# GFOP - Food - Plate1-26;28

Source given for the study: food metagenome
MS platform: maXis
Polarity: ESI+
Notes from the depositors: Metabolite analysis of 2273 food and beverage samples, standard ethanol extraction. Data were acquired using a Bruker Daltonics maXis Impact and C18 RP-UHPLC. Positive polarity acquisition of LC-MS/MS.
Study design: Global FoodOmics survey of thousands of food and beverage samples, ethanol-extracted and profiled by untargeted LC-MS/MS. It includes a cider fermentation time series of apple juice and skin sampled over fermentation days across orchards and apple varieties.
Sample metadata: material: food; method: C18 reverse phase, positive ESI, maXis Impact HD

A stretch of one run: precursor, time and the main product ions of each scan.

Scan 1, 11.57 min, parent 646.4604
# mass/charge, relative abundance
646.463, 999
643.767, 682
643.446, 628
467.308, 455
447.289, 473
337.269, 592

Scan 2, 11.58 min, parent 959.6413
# mass/charge, relative abundance
959.641, 999
957.673, 41
765.484, 44
707.446, 37
200.119, 37

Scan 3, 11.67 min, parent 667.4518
# mass/charge, relative abundance
667.447, 999
652.102, 27
651.771, 58
651.437, 37
409.275, 50

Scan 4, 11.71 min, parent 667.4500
# mass/charge, relative abundance
667.448, 999
665.534, 53
664.555, 16
651.772, 26
651.438, 22
601.484, 27
429.290, 15
389.253, 27

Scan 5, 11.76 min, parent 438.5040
# mass/charge, relative abundance
438.504, 999
436.471, 43
436.423, 46
214.215, 56
186.188, 45

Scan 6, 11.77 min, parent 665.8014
# mass/charge, relative abundance
663.767, 475
663.461, 999
662.783, 562
651.445, 493
650.588, 618
563.380, 543
495.267, 968
409.774, 606
380.756, 506
186.123, 537

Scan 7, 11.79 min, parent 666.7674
# mass/charge, relative abundance
666.766, 999
664.459, 96
608.399, 337
607.380, 148
552.333, 257
551.331, 525
496.273, 314
495.267, 470
439.202, 185
383.143, 121

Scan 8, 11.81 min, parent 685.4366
# mass/charge, relative abundance
685.542, 5
685.436, 999
685.277, 7

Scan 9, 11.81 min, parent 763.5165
# mass/charge, relative abundance
763.509, 154
720.460, 66
719.462, 220
622.489, 135
621.486, 320
600.508, 73
599.505, 232
164.008, 377
120.966, 137
101.071, 999

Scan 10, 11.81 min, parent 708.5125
# mass/charge, relative abundance
665.460, 139
664.456, 518
663.454, 984
609.398, 112
608.395, 384
607.392, 999
552.334, 386
551.329, 882
496.271, 187
495.266, 629

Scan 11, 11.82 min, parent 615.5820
# mass/charge, relative abundance
615.580, 999
611.882, 56

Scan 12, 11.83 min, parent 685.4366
# mass/charge, relative abundance
685.437, 999

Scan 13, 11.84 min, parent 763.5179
# mass/charge, relative abundance
763.514, 96
719.462, 121
622.489, 81
621.487, 214
600.506, 50
599.501, 179
164.008, 255
120.966, 100
102.074, 70
101.071, 999

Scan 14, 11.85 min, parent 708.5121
# mass/charge, relative abundance
665.461, 106
664.457, 514
663.454, 897
608.393, 481
607.392, 999
552.331, 371
551.330, 913
496.272, 232
495.267, 703
439.203, 103

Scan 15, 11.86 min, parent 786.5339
# mass/charge, relative abundance
784.486, 603
664.456, 48
663.459, 115
607.392, 97
551.343, 68
495.267, 46
439.224, 42
125.082, 411
124.086, 999
123.090, 97

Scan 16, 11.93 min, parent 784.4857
# mass/charge, relative abundance
784.486, 999
504.246, 112
461.197, 55
439.218, 67
337.168, 38
325.208, 56
185.987, 37
184.074, 139
125.082, 55
124.086, 112

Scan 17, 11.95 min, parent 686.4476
# mass/charge, relative abundance
686.451, 999
684.385, 32
683.452, 40
671.457, 74
671.119, 65
670.776, 36
559.521, 32
117.095, 29

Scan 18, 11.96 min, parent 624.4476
# mass/charge, relative abundance
624.449, 175
622.029, 999
610.577, 46
558.020, 35
540.005, 105
477.988, 58
455.988, 29
300.296, 27
282.279, 59
264.267, 24

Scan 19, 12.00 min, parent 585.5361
# mass/charge, relative abundance
585.534, 999
567.553, 76
566.549, 176
548.540, 34
325.321, 63
308.296, 149
299.305, 32
284.294, 108
282.278, 116
266.283, 76

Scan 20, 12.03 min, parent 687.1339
# mass/charge, relative abundance
687.135, 999
685.433, 184
671.108, 22
617.501, 60
616.496, 178
615.495, 148
589.566, 18
505.339, 18
467.811, 22
467.314, 31

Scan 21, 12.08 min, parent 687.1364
# mass/charge, relative abundance
687.136, 999
685.436, 142
621.416, 17
616.494, 22
615.493, 17
563.371, 15
505.342, 21
389.255, 18
351.228, 15
309.277, 14

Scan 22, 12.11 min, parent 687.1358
# mass/charge, relative abundance
687.137, 999
685.435, 136
679.468, 16
617.503, 43
616.498, 105
615.497, 55
547.487, 14
525.347, 13
409.265, 15
380.244, 23

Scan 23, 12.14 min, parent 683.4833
# mass/charge, relative abundance
681.413, 44
680.482, 37
679.969, 33
617.506, 108
616.502, 508
615.497, 999
496.832, 33
447.297, 36
438.787, 39
409.261, 32

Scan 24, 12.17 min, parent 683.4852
# mass/charge, relative abundance
680.462, 42
616.505, 544
615.495, 999
335.244, 41

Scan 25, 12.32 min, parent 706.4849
# mass/charge, relative abundance
706.483, 999
704.510, 179
563.499, 38
562.488, 212
561.491, 24
351.234, 27

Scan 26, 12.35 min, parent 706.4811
# mass/charge, relative abundance
706.483, 999
704.579, 26
704.506, 130
563.496, 30
562.491, 162
561.492, 49
551.335, 33
525.351, 21
467.313, 25
351.223, 21

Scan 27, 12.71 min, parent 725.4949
# mass/charge, relative abundance
725.491, 999
723.483, 83
685.443, 89
682.446, 113
681.440, 192
584.476, 133
583.467, 331
561.488, 303
164.009, 445
120.965, 190

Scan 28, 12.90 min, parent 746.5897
# mass/charge, relative abundance
744.833, 109
744.492, 161
744.164, 62
726.162, 17
725.497, 26
701.594, 22
700.569, 26
680.606, 115
679.606, 510
678.604, 999

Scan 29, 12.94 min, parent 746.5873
# mass/charge, relative abundance
744.833, 77
744.490, 67
744.164, 67
701.579, 19
700.581, 38
681.618, 25
680.607, 128
679.603, 425
678.602, 999
148.995, 18

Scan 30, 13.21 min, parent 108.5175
# mass/charge, relative abundance
106.015, 653
102.959, 454
101.949, 826
99.948, 394
97.010, 783
96.009, 363
57.939, 999
